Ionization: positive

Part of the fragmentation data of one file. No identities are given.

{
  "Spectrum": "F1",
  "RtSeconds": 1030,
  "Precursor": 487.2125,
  "peaks": [[248.0904, 29], [364.1390, 4], [382.1497, 100]]
}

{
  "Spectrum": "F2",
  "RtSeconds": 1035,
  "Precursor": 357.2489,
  "peaks": [[124.9375, 20], [142.9482, 59], [186.9655, 21], [199.9687, 11], [217.9792, 13], [230.9826, 43], [248.9930, 42], [293.0100, 100], [311.0204, 81]]
}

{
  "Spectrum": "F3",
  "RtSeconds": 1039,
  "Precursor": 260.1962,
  "peaks": [[112.0731, 25], [144.9926, 5], [145.9960, 4], [146.9886, 97], [146.9968, 12], [236.0719, 100], [236.0816, 15]]
}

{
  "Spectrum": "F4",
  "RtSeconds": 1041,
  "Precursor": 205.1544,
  "peaks": [[195.9958, 100]]
}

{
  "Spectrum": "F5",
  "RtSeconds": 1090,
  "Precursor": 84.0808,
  "peaks": [[84.0444, 18], [84.0808, 100]]
}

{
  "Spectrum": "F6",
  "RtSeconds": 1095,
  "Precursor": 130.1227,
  "peaks": [[83.0602, 41], [84.0681, 100]]
}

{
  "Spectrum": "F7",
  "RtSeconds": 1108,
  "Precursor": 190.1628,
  "peaks": [[98.9752, 98], [116.9858, 100], [134.9963, 82], [140.0017, 14], [153.0069, 14], [158.0123, 18], [181.0969, 4]]
}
